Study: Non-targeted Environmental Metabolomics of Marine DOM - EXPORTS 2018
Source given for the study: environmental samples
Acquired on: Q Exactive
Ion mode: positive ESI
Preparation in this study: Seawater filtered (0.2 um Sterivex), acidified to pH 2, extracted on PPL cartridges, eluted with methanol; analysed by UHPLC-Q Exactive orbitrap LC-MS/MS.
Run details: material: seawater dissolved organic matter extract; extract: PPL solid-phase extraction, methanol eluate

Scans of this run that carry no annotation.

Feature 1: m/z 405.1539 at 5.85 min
107.0859 = 5,
109.0650 = 5,
119.0857 = 5,
171.1175 = 5,
189.0916 = 5,
196.0977 = 6,
197.0985 = 7,
253.1238 = 5,
267.1382 = 5,
281.1535 = 5,
295.1695 = 6,
299.1647 = 5,
309.1488 = 5,
313.1438 = 5,
323.1277 = 5,
323.1645 = 7,
341.1392 = 10,
341.1755 = 10,
343.1527 = 5,
359.1466 = 9,
359.1916 = 6,
361.1607 = 5,
369.1285 = 5,
369.1723 = 7,
373.1285 = 5,
387.1426 = 14,
387.1828 = 13,
405.1527 = 100

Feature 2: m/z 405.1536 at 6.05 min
107.0857 = 6,
109.0648 = 5,
119.0857 = 6,
157.1013 = 5,
197.1324 = 5,
199.1125 = 5,
209.1326 = 6,
225.1275 = 5,
241.1229 = 5,
253.1232 = 6,
267.1380 = 6,
281.1175 = 5,
281.1542 = 6,
295.1337 = 6,
295.1692 = 7,
299.1637 = 5,
313.1443 = 7,
313.1798 = 5,
323.1644 = 8,
341.1383 = 7,
341.1753 = 15,
343.1546 = 6,
359.1493 = 8,
359.1844 = 6,
369.1702 = 12,
387.1360 = 12,
387.1859 = 16,
405.1522 = 100

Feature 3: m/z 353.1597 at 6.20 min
123.0803 = 27,
159.1167 = 28,
161.0960 = 31,
171.1169 = 27,
173.0961 = 28,
187.1118 = 30,
201.1278 = 30,
215.1072 = 28,
215.1435 = 24,
229.1225 = 48,
233.1173 = 27,
243.1381 = 43,
247.1331 = 35,
257.1181 = 27,
261.1488 = 30,
271.1329 = 51,
275.1275 = 36,
289.1434 = 79,
289.1793 = 23,
293.1383 = 33,
307.1541 = 49,
317.1381 = 62,
317.1750 = 29,
318.1410 = 27,
335.1484 = 80,
335.1852 = 26,
336.1511 = 35,
353.1575 = 100

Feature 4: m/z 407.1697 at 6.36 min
109.0647 = 9,
119.0856 = 9,
145.1015 = 8,
159.1169 = 10,
171.1168 = 9,
173.0965 = 9,
189.0919 = 8,
195.1172 = 8,
199.1115 = 8,
203.1076 = 8,
213.1274 = 8,
255.1379 = 11,
297.1489 = 13,
297.1850 = 8,
301.1430 = 10,
315.1590 = 12,
325.1433 = 11,
325.1805 = 12,
329.1381 = 10,
343.1543 = 19,
343.1914 = 11,
361.1635 = 14,
371.1465 = 13,
371.1884 = 16,
375.1421 = 9,
389.1570 = 24,
389.2051 = 14,
407.1677 = 100

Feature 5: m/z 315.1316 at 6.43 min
135.0529 = 81,
193.0948 = 22,
315.1314 = 100

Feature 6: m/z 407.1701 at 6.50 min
95.0857 = 9,
109.0652 = 8,
163.0756 = 8,
171.1167 = 9,
173.0968 = 8,
175.1118 = 9,
185.1323 = 8,
197.1327 = 9,
255.1383 = 10,
269.1207 = 9,
269.1509 = 9,
283.1367 = 9,
283.1695 = 8,
297.1488 = 10,
301.1436 = 9,
315.1600 = 10,
325.1431 = 10,
325.1800 = 11,
329.1384 = 11,
343.1541 = 16,
343.1856 = 14,
361.1646 = 12,
371.1451 = 13,
371.1869 = 17,
375.1406 = 8,
389.1543 = 23,
389.2044 = 16,
407.1677 = 100

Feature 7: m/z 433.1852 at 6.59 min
95.0857 = 5,
97.0648 = 5,
107.0856 = 6,
109.0647 = 6,
119.0856 = 6,
123.0807 = 5,
159.1170 = 6,
173.0961 = 6,
189.0908 = 5,
225.1279 = 6,
281.1541 = 5,
295.1690 = 5,
309.1481 = 6,
323.1644 = 5,
341.1756 = 7,
351.1577 = 6,
351.1969 = 6,
355.1551 = 5,
369.1684 = 11,
369.2073 = 5,
371.1839 = 6,
387.1808 = 8,
397.1623 = 5,
397.2011 = 7,
401.1589 = 6,
415.1692 = 13,
415.2162 = 9,
433.1891 = 100

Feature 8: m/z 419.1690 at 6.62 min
93.0695 = 5,
95.0854 = 5,
107.0853 = 5,
123.0421 = 6,
135.0800 = 5,
145.1007 = 5,
159.0799 = 5,
173.0956 = 5,
197.1317 = 5,
241.1212 = 5,
267.1367 = 6,
281.1531 = 5,
295.1676 = 6,
309.1482 = 6,
327.1568 = 5,
337.1407 = 5,
337.1789 = 6,
341.1736 = 5,
355.1516 = 6,
355.1895 = 9,
373.1604 = 6,
373.2009 = 5,
383.1462 = 6,
383.1860 = 5,
387.1393 = 8,
401.1506 = 13,
401.2029 = 10,
419.1657 = 100

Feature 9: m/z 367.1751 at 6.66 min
95.0856 = 13,
109.0651 = 12,
119.0853 = 12,
123.0804 = 14,
133.1012 = 12,
145.1011 = 14,
157.1014 = 12,
161.0962 = 12,
171.1173 = 12,
173.0967 = 12,
173.1325 = 13,
187.1116 = 13,
201.1272 = 14,
229.1226 = 15,
237.1104 = 19,
243.1382 = 21,
257.1538 = 18,
261.1477 = 14,
271.1328 = 15,
285.1488 = 24,
289.1439 = 17,
303.1592 = 32,
321.1700 = 19,
331.1545 = 22,
332.1570 = 18,
349.1648 = 39,
350.1655 = 22,
367.1789 = 100

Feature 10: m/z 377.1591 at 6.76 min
107.0857 = 8,
171.1171 = 8,
199.1117 = 6,
211.1131 = 6,
215.1074 = 7,
225.1280 = 8,
243.1389 = 7,
253.1230 = 8,
267.1377 = 8,
271.1331 = 9,
271.1664 = 6,
285.1486 = 11,
295.1334 = 6,
295.1695 = 7,
299.1319 = 7,
299.1638 = 7,
313.1432 = 18,
313.1798 = 13,
315.1581 = 7,
317.1388 = 7,
331.1540 = 14,
331.1918 = 8,
341.1374 = 9,
341.1752 = 12,
345.1311 = 9,
359.1475 = 19,
359.1860 = 19,
377.1575 = 100

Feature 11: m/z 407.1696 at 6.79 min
107.0855 = 9,
133.1012 = 10,
157.1015 = 12,
159.1169 = 9,
171.1170 = 10,
173.0964 = 10,
255.1368 = 9,
269.1537 = 13,
283.1324 = 9,
283.1690 = 11,
297.1488 = 11,
297.1846 = 9,
301.1427 = 9,
301.1800 = 9,
311.1647 = 11,
315.1595 = 9,
325.1423 = 10,
325.1799 = 17,
329.1750 = 10,
343.1567 = 17,
343.1874 = 17,
353.1754 = 9,
361.1619 = 12,
361.2064 = 10,
371.1868 = 20,
389.1534 = 26,
389.2042 = 18,
407.1674 = 100

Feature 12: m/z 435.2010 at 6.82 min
81.0701 = 32,
85.0650 = 34,
93.0700 = 32,
95.0491 = 32,
95.0856 = 38,
107.0855 = 46,
109.0649 = 45,
119.0857 = 37,
121.1013 = 39,
123.0807 = 36,
133.1011 = 39,
145.1011 = 32,
159.1169 = 33,
161.0961 = 33,
195.1172 = 35,
269.1537 = 36,
283.1702 = 42,
293.1535 = 33,
297.1488 = 33,
311.1643 = 38,
325.1810 = 42,
329.1738 = 36,
339.1598 = 33,
353.1748 = 66,
371.1878 = 56,
389.1956 = 46,
399.1786 = 74,
417.1925 = 100

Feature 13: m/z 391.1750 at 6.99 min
97.0648 = 6,
119.0856 = 6,
145.1011 = 6,
149.0235 = 85,
161.0963 = 6,
167.0337 = 8,
171.1164 = 7,
183.1170 = 6,
199.1120 = 6,
225.1283 = 7,
239.1432 = 6,
253.1220 = 6,
267.1374 = 6,
281.1532 = 8,
285.1491 = 8,
299.1649 = 9,
309.1484 = 6,
313.1435 = 7,
327.1590 = 12,
327.1951 = 8,
331.1540 = 8,
345.1696 = 11,
355.1528 = 10,
355.1914 = 8,
359.1484 = 6,
373.1639 = 22,
373.2018 = 13,
391.1730 = 100

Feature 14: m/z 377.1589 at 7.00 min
107.0858 = 7,
119.0855 = 8,
123.0807 = 8,
145.1017 = 7,
171.1168 = 10,
215.1073 = 7,
253.1224 = 8,
253.1593 = 7,
267.1393 = 7,
271.1350 = 9,
271.1675 = 11,
285.1484 = 9,
285.1848 = 7,
295.1696 = 10,
299.1280 = 7,
299.1646 = 6,
313.1433 = 13,
313.1802 = 15,
317.1381 = 7,
317.1751 = 7,
331.1533 = 10,
331.1910 = 8,
341.1382 = 8,
341.1752 = 12,
345.1313 = 8,
359.1479 = 19,
359.1865 = 19,
377.1574 = 100

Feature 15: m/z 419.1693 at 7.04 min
95.0857 = 8,
107.0858 = 7,
109.0650 = 8,
123.0420 = 7,
123.0803 = 8,
133.1010 = 6,
137.0583 = 6,
145.1011 = 6,
149.0964 = 6,
157.1019 = 6,
161.0963 = 6,
173.0963 = 6,
211.1121 = 6,
225.1280 = 6,
229.1226 = 6,
267.1379 = 7,
309.1850 = 6,
337.1802 = 6,
341.1759 = 5,
355.1533 = 7,
355.1913 = 12,
373.2039 = 9,
375.1779 = 5,
383.1855 = 11,
387.1416 = 6,
401.1490 = 11,
401.2019 = 17,
419.1678 = 100

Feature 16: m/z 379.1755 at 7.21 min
107.0858 = 14,
119.0858 = 12,
121.1013 = 13,
145.1015 = 12,
157.1014 = 12,
171.1179 = 12,
173.0961 = 15,
187.1116 = 13,
213.1271 = 13,
241.1224 = 14,
255.1378 = 21,
269.1534 = 20,
273.1488 = 15,
283.1328 = 13,
287.1641 = 13,
297.1484 = 16,
301.1435 = 18,
315.1591 = 28,
315.1957 = 13,
319.1542 = 34,
333.1699 = 22,
343.1539 = 26,
343.1912 = 17,
347.1479 = 13,
361.1643 = 40,
361.2024 = 14,
362.1653 = 18,
379.1730 = 100

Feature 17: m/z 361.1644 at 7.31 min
95.0856 = 4,
107.0857 = 5,
119.0858 = 5,
157.1011 = 5,
169.1013 = 4,
173.0962 = 5,
185.1325 = 5,
187.1115 = 5,
209.1323 = 5,
227.1429 = 5,
237.1270 = 4,
241.1225 = 5,
251.1433 = 6,
255.1382 = 8,
269.1535 = 10,
279.1384 = 5,
283.1328 = 7,
283.1690 = 5,
297.1487 = 13,
297.1850 = 7,
301.1434 = 6,
315.1590 = 13,
315.1955 = 6,
325.1435 = 7,
325.1801 = 6,
343.1541 = 16,
343.1912 = 11,
361.1627 = 100

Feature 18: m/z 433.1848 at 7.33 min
97.0648 = 5,
105.0697 = 5,
107.0854 = 7,
109.0647 = 4,
119.0855 = 6,
123.0418 = 7,
133.1008 = 5,
135.0798 = 5,
137.0583 = 5,
161.0957 = 5,
171.1168 = 6,
173.0956 = 5,
187.1118 = 5,
199.1117 = 5,
215.1069 = 5,
295.1686 = 4,
309.1846 = 4,
313.1786 = 4,
341.1752 = 4,
351.1951 = 6,
355.1911 = 4,
369.1688 = 6,
369.2109 = 8,
397.1619 = 5,
401.1554 = 8,
415.1657 = 13,
415.2126 = 10,
433.1820 = 100

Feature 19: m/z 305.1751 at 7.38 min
107.0857 = 15,
109.0651 = 11,
143.0853 = 11,
145.1012 = 16,
157.1013 = 19,
159.1171 = 18,
161.0959 = 12,
171.1169 = 17,
173.0959 = 16,
175.1121 = 14,
185.1325 = 16,
199.1122 = 14,
199.1485 = 16,
201.1277 = 23,
203.1070 = 15,
209.1334 = 11,
217.1227 = 13,
227.1430 = 28,
241.1228 = 12,
241.1588 = 28,
245.1169 = 22,
245.1537 = 41,
259.1355 = 12,
259.1693 = 35,
269.1537 = 28,
287.1284 = 17,
287.1642 = 94,
305.1780 = 100

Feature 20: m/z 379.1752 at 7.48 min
93.0699 = 13,
107.0858 = 13,
109.0650 = 13,
123.0802 = 17,
133.1012 = 15,
145.1013 = 13,
171.1175 = 16,
185.1324 = 13,
187.1119 = 15,
199.1117 = 13,
227.1433 = 15,
241.1223 = 14,
255.1376 = 18,
269.1535 = 27,
273.1491 = 16,
297.1490 = 24,
301.1442 = 17,
315.1595 = 35,
315.1955 = 14,
319.1540 = 19,
333.1699 = 24,
343.1534 = 23,
343.1916 = 19,
344.1563 = 14,
361.1625 = 38,
361.2058 = 18,
362.1663 = 18,
379.1731 = 100

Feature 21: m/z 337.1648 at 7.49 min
95.0856 = 20,
107.0855 = 21,
119.0858 = 18,
121.1010 = 22,
123.0805 = 20,
131.0851 = 19,
151.0757 = 21,
157.1008 = 18,
159.1171 = 25,
171.1169 = 19,
173.1331 = 19,
185.1327 = 24,
189.1279 = 22,
217.1227 = 19,
227.1435 = 19,
231.1379 = 29,
235.1326 = 36,
245.1538 = 27,
259.1329 = 27,
273.1488 = 45,
273.1845 = 19,
277.1431 = 18,
291.1590 = 38,
301.1433 = 30,
301.1793 = 29,
319.1540 = 53,
319.1910 = 33,
337.1624 = 100

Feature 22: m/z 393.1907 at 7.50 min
95.0856 = 14,
97.0649 = 16,
107.0856 = 17,
119.0857 = 12,
121.1013 = 12,
123.0803 = 12,
131.0857 = 12,
135.0802 = 12,
149.0958 = 12,
171.1171 = 12,
211.1115 = 12,
215.1066 = 12,
255.1377 = 18,
269.1532 = 18,
283.1695 = 17,
297.1484 = 18,
311.1649 = 17,
315.1589 = 16,
329.1749 = 32,
333.1706 = 15,
343.1554 = 12,
347.1850 = 15,
357.1690 = 21,
358.1727 = 14,
361.1637 = 15,
375.1774 = 33,
376.1803 = 17,
393.1887 = 100

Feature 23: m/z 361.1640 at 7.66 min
81.0701 = 4,
95.0857 = 5,
97.0650 = 4,
109.0648 = 7,
119.0855 = 4,
133.1012 = 5,
145.1013 = 4,
157.1011 = 6,
171.1169 = 7,
185.1327 = 6,
187.1115 = 5,
213.1281 = 6,
225.1271 = 4,
227.1434 = 4,
255.1382 = 5,
269.1536 = 7,
283.1329 = 6,
297.1487 = 8,
297.1847 = 7,
301.1435 = 6,
315.1590 = 12,
315.1959 = 6,
325.1432 = 5,
325.1801 = 5,
343.1537 = 14,
343.1906 = 11,
344.9755 = 6,
361.1624 = 100

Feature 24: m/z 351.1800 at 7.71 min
95.0856 = 13,
107.0855 = 14,
119.0854 = 14,
121.1012 = 14,
123.0804 = 14,
133.1011 = 13,
159.1172 = 13,
171.1169 = 17,
185.1326 = 16,
189.1275 = 23,
199.1488 = 12,
231.1392 = 13,
245.1544 = 18,
255.1389 = 14,
259.1695 = 18,
269.1537 = 20,
273.1487 = 24,
287.1641 = 36,
288.1673 = 14,
291.1584 = 16,
293.1364 = 29,
305.1764 = 26,
315.1593 = 30,
316.1620 = 15,
333.1695 = 40,
333.2062 = 16,
334.1722 = 21,
351.1785 = 100

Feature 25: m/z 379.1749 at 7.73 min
97.0649 = 20,
107.0856 = 16,
109.0649 = 15,
119.0853 = 18,
121.1012 = 17,
123.0805 = 17,
133.1011 = 14,
159.1169 = 16,
171.1169 = 14,
185.1324 = 15,
241.1222 = 15,
243.1333 = 15,
255.1381 = 16,
269.1540 = 18,
273.1481 = 14,
287.1647 = 16,
301.1435 = 20,
315.1591 = 24,
315.1952 = 15,
319.1528 = 15,
333.1692 = 17,
343.1536 = 20,
343.1908 = 27,
347.1465 = 18,
361.1632 = 32,
361.2017 = 31,
362.1661 = 22,
379.1731 = 100

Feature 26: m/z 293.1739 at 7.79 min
157.0738 = 100,
275.1640 = 8,
293.1739 = 52

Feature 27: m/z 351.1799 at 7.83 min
107.0854 = 19,
109.0647 = 16,
119.0855 = 13,
123.0806 = 13,
133.1015 = 13,
145.1013 = 15,
157.1019 = 13,
159.1171 = 13,
171.1163 = 18,
173.1326 = 15,
175.1118 = 16,
227.1430 = 16,
231.1385 = 22,
245.1541 = 13,
249.1489 = 15,
255.1379 = 15,
259.1702 = 17,
273.1489 = 19,
287.1643 = 32,
291.1583 = 15,
293.1362 = 33,
305.1743 = 26,
315.1591 = 25,
315.1958 = 19,
333.1692 = 38,
333.2067 = 27,
334.1728 = 15,
351.1780 = 100

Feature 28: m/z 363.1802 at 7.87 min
83.0494 = 9,
107.0858 = 11,
109.0648 = 10,
119.0856 = 10,
121.1014 = 10,
123.0804 = 12,
133.1014 = 10,
145.1015 = 11,
157.1013 = 12,
159.1168 = 11,
161.0961 = 12,
171.1169 = 10,
185.1327 = 9,
197.1325 = 9,
211.1481 = 11,
239.1433 = 9,
257.1540 = 14,
271.1693 = 17,
281.1540 = 13,
285.1493 = 13,
299.1642 = 27,
303.1595 = 13,
317.1744 = 20,
327.1592 = 20,
345.1698 = 38,
345.2067 = 9,
346.1707 = 10,
363.1781 = 100

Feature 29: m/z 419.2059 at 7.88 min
95.0857 = 49,
97.0650 = 44,
99.0441 = 39,
107.0856 = 51,
119.0855 = 37,
121.1010 = 41,
123.0416 = 96,
123.0803 = 52,
125.0596 = 33,
133.1013 = 40,
137.0571 = 69,
145.1010 = 42,
149.0961 = 36,
151.0751 = 51,
161.0959 = 41,
177.0910 = 33,
195.1169 = 32,
197.0787 = 60,
253.1225 = 36,
295.1334 = 38,
323.1654 = 32,
337.1793 = 34,
341.1740 = 43,
355.1898 = 79,
373.2014 = 48,
383.1860 = 46,
387.1391 = 32,
401.1954 = 100

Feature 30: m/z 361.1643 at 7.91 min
95.0856 = 6,
97.0649 = 6,
107.0856 = 7,
109.0649 = 5,
119.0856 = 6,
121.1013 = 6,
123.0804 = 6,
133.1008 = 5,
157.1012 = 6,
163.0755 = 5,
171.1168 = 6,
223.1482 = 5,
255.1380 = 5,
269.1534 = 7,
283.1317 = 5,
283.1691 = 6,
297.1483 = 10,
297.1849 = 10,
299.1633 = 5,
301.1429 = 7,
315.1592 = 11,
315.1952 = 8,
325.1429 = 7,
325.1802 = 8,
329.1375 = 6,
343.1552 = 14,
343.1897 = 12,
361.1624 = 100

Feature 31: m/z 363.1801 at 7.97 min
95.0853 = 9,
105.0699 = 8,
107.0859 = 10,
119.0855 = 8,
121.1014 = 7,
123.0801 = 9,
133.1012 = 9,
145.1009 = 9,
157.1013 = 11,
159.1172 = 9,
171.1169 = 11,
173.0965 = 10,
197.1324 = 9,
215.1433 = 7,
239.1440 = 9,
243.1383 = 10,
257.1521 = 10,
271.1694 = 17,
275.1628 = 8,
281.1546 = 11,
285.1485 = 14,
299.1642 = 27,
303.1589 = 14,
317.1750 = 20,
327.1589 = 18,
345.1698 = 38,
345.2064 = 10,
363.1783 = 100

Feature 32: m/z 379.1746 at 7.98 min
95.0857 = 19,
97.0648 = 17,
107.0858 = 19,
121.1014 = 20,
123.0803 = 28,
133.1013 = 20,
157.1011 = 19,
171.1167 = 22,
175.0857 = 36,
176.0881 = 28,
203.1069 = 17,
205.1226 = 23,
231.1379 = 17,
255.1376 = 18,
291.1219 = 43,
301.1439 = 20,
315.1583 = 20,
315.1957 = 23,
333.1701 = 21,
343.1529 = 23,
343.1916 = 33,
344.1564 = 21,
347.1480 = 19,
347.1857 = 27,
361.1648 = 42,
361.2022 = 37,
362.1671 = 20,
379.1712 = 100

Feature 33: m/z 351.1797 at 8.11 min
95.0492 = 8,
95.0857 = 8,
107.0856 = 8,
119.0857 = 8,
121.1013 = 8,
123.0418 = 9,
123.0807 = 12,
133.1012 = 9,
137.0593 = 7,
145.1014 = 8,
159.1175 = 9,
161.1326 = 7,
171.1172 = 10,
185.1322 = 9,
245.1545 = 12,
269.1537 = 7,
273.1482 = 9,
277.1606 = 18,
287.1649 = 15,
291.1581 = 11,
293.1361 = 21,
305.1743 = 7,
315.1595 = 11,
319.1511 = 9,
333.1692 = 22,
333.2063 = 10,
334.1730 = 10,
351.1772 = 100

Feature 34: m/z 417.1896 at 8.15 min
81.0700 = 6,
93.0702 = 5,
95.0854 = 8,
97.0651 = 5,
105.0698 = 6,
107.0857 = 6,
109.0648 = 8,
119.0853 = 8,
121.1014 = 5,
123.0417 = 13,
123.0803 = 6,
133.1012 = 6,
137.0580 = 8,
157.1006 = 6,
161.0956 = 6,
165.0908 = 7,
171.1168 = 6,
288.2073 = 7,
353.1737 = 7,
353.2114 = 5,
371.1836 = 7,
373.1984 = 7,
381.1677 = 7,
385.1630 = 7,
399.1745 = 12,
399.2165 = 10,
400.1805 = 5,
417.1879 = 100

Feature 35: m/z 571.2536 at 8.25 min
81.0313 = 4,
97.0649 = 5,
121.1016 = 7,
123.0415 = 22,
123.0808 = 4,
128.1068 = 4,
133.1010 = 5,
135.0803 = 5,
137.0960 = 4,
179.0678 = 6,
189.2153 = 5,
197.0781 = 5,
209.0777 = 5,
237.1101 = 9,
267.1205 = 6,
270.1094 = 15,
283.1145 = 5,
297.1210 = 100,
300.7724 = 5,
317.9747 = 4

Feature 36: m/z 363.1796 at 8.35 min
90.9768 = 11,
95.0856 = 8,
97.0649 = 10,
99.0441 = 8,
105.0701 = 8,
107.0856 = 13,
109.0648 = 12,
119.0852 = 13,
123.0807 = 13,
145.1010 = 8,
157.1011 = 10,
159.1169 = 13,
171.1166 = 7,
185.1323 = 8,
257.1541 = 12,
271.1701 = 8,
281.1535 = 8,
285.1482 = 10,
299.1642 = 19,
303.1591 = 11,
317.1753 = 13,
327.1587 = 16,
327.1969 = 9,
331.1538 = 8,
345.1696 = 24,
345.2074 = 15,
346.1723 = 9,
363.1778 = 100

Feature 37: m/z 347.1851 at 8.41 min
97.0649 = 8,
107.0858 = 11,
109.0648 = 7,
123.0804 = 7,
133.1010 = 9,
145.1011 = 8,
157.1012 = 9,
159.1169 = 7,
171.1168 = 7,
173.0963 = 7,
173.1327 = 7,
185.0963 = 7,
185.1325 = 8,
197.1325 = 7,
199.1120 = 7,
241.1225 = 7,
241.1586 = 9,
255.1378 = 9,
255.1742 = 7,
269.1530 = 10,
283.1691 = 23,
285.1849 = 7,
287.1644 = 9,
301.1804 = 20,
311.1639 = 14,
329.1743 = 35,
329.2108 = 9,
347.1835 = 100

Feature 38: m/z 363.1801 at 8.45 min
81.0701 = 11,
90.9768 = 15,
95.0857 = 16,
97.0649 = 11,
99.0441 = 13,
107.0856 = 12,
109.0650 = 11,
109.1012 = 11,
119.0853 = 12,
121.1009 = 18,
123.0805 = 14,
135.0805 = 11,
171.1167 = 11,
173.0961 = 12,
243.1371 = 12,
257.1538 = 13,
271.1327 = 11,
271.1681 = 11,
281.1533 = 16,
285.1491 = 16,
299.1640 = 20,
303.1600 = 12,
317.1751 = 19,
327.1583 = 19,
331.1528 = 12,
345.1685 = 30,
345.2073 = 24,
363.1776 = 100

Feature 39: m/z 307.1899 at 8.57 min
91.0393 = 18,
95.0854 = 8,
107.0855 = 6,
109.0650 = 8,
119.0855 = 13,
121.1012 = 8,
123.0805 = 8,
133.1013 = 7,
145.1011 = 8,
159.1169 = 9,
161.1327 = 7,
163.1118 = 6,
173.1326 = 6,
187.1111 = 8,
189.1272 = 7,
201.1274 = 7,
205.1228 = 7,
229.1587 = 7,
243.1743 = 10,
247.1317 = 7,
249.1107 = 10,
261.1484 = 8,
261.1841 = 12,
271.1691 = 10,
275.1271 = 9,
289.1437 = 9,
289.1799 = 22,
307.1888 = 100

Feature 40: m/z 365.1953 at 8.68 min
81.0700 = 11,
95.0854 = 11,
97.0650 = 14,
107.0855 = 17,
109.1013 = 15,
119.0852 = 11,
121.1014 = 13,
123.0416 = 14,
123.0805 = 16,
133.1012 = 13,
135.0803 = 11,
145.1012 = 11,
149.0963 = 11,
159.1168 = 14,
181.0840 = 13,
185.1325 = 10,
193.0839 = 18,
199.1483 = 13,
259.1698 = 13,
287.1641 = 11,
301.1799 = 22,
305.1737 = 11,
329.1742 = 18,
330.1789 = 17,
333.1680 = 14,
347.1855 = 27,
348.1885 = 13,
365.1990 = 100

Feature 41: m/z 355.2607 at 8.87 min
84.0810 = 4,
93.0697 = 4,
95.0854 = 5,
97.0649 = 5,
105.0698 = 4,
109.0647 = 5,
109.1012 = 4,
119.0857 = 4,
121.1011 = 4,
123.0416 = 8,
123.0807 = 7,
137.0966 = 4,
159.1167 = 4,
161.0959 = 4,
173.0964 = 4,
183.1170 = 4,
186.0590 = 5,
193.0838 = 5,
195.1002 = 4,
209.0788 = 6,
223.0946 = 4,
267.1218 = 4,
309.1840 = 4,
311.2228 = 5,
320.1142 = 4,
337.1771 = 4,
338.2342 = 6,
355.2553 = 100

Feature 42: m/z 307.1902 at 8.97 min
83.0493 = 13,
85.0649 = 13,
95.0857 = 15,
107.0853 = 15,
109.0650 = 13,
109.1013 = 16,
119.0855 = 17,
121.1012 = 20,
123.0808 = 20,
133.1014 = 16,
143.0856 = 18,
145.1010 = 21,
147.0809 = 13,
151.1119 = 14,
159.1171 = 20,
163.1113 = 17,
173.1329 = 15,
175.1124 = 14,
185.1328 = 24,
231.1382 = 48,
243.1743 = 20,
247.1313 = 14,
247.1699 = 24,
249.1094 = 21,
261.1848 = 32,
271.1691 = 20,
289.1797 = 54,
307.1888 = 100

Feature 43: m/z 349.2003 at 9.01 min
109.0648 = 9,
109.1011 = 9,
119.0857 = 10,
121.1013 = 8,
123.0804 = 9,
149.0961 = 7,
151.0755 = 6,
159.1166 = 8,
171.1165 = 6,
185.1328 = 7,
201.1268 = 8,
215.1068 = 7,
219.1001 = 6,
225.1274 = 7,
243.1378 = 7,
257.1541 = 7,
271.1694 = 11,
285.1848 = 17,
289.1796 = 8,
291.1569 = 10,
303.1591 = 10,
303.1959 = 16,
313.1422 = 6,
313.1798 = 14,
331.1533 = 8,
331.1905 = 20,
332.1942 = 18,
349.1979 = 100

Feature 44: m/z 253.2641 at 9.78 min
97.0759 = 1,
105.0336 = 1,
119.0857 = 1,
123.0417 = 2,
123.0806 = 1,
137.0574 = 1,
175.0755 = 13,
179.0678 = 1,
195.1003 = 1,
207.0806 = 1,
220.0885 = 1,
235.1120 = 15,
253.2640 = 100

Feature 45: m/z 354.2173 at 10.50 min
178.1204 = 6,
192.0995 = 16,
318.2407 = 100,
354.2175 = 31

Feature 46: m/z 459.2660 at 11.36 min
123.0417 = 56,
123.0802 = 4,
137.0573 = 18,
179.0678 = 9,
181.0831 = 11,
193.0830 = 7,
195.0991 = 5,
197.0784 = 22,
211.0944 = 9,
237.1100 = 18,
251.1256 = 8,
255.1206 = 8,
269.1365 = 6,
271.1155 = 7,
291.0781 = 47,
311.1467 = 7,
329.1574 = 5,
347.1410 = 44,
385.1824 = 7,
386.2413 = 5,
403.2035 = 100,
459.2664 = 10

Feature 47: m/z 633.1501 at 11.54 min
79.0363 = 3,
97.9907 = 3,
109.1015 = 4,
123.0418 = 23,
125.0206 = 3,
137.0572 = 7,
181.0832 = 4,
193.0847 = 5,
195.0993 = 4,
197.0790 = 5,
237.1099 = 6,
263.0913 = 4,
371.1606 = 4,
404.8647 = 4,
573.4056 = 4,
633.1514 = 100

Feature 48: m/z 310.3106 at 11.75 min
81.0701 = 62,
83.0857 = 84,
85.1012 = 22,
93.0701 = 30,
95.0857 = 61,
97.0649 = 44,
97.1015 = 74,
100.0758 = 42,
107.0852 = 25,
109.1013 = 46,
111.0803 = 36,
111.1170 = 45,
114.0914 = 28,
121.1012 = 42,
123.0419 = 43,
123.0803 = 29,
125.0962 = 22,
128.1069 = 24,
135.1168 = 67,
149.1324 = 25,
163.1484 = 31,
179.0686 = 25,
180.0709 = 22,
251.1248 = 29,
252.1293 = 74,
269.1355 = 40,
275.2741 = 70,
293.2849 = 100

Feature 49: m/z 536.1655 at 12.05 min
91.0574 = 12,
149.0449 = 12,
167.0556 = 27,
239.0951 = 8,
281.0512 = 10,
283.0304 = 6,
299.0620 = 100,
344.9767 = 15,
359.0284 = 8,
415.0369 = 11

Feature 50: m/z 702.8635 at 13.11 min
90.9767 = 39,
158.9646 = 47,
226.9515 = 100,
278.8951 = 10,
294.8824 = 5,
362.9268 = 14,
665.6485 = 9

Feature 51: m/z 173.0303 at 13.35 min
90.9033 = 5,
99.0033 = 11,
122.0193 = 59,
131.9298 = 5,
132.0036 = 17,
149.9405 = 16,
150.0143 = 100

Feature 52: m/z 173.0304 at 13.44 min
90.9033 = 8,
99.0033 = 10,
122.0193 = 61,
131.9298 = 7,
132.0036 = 18,
149.9406 = 25,
150.0143 = 100
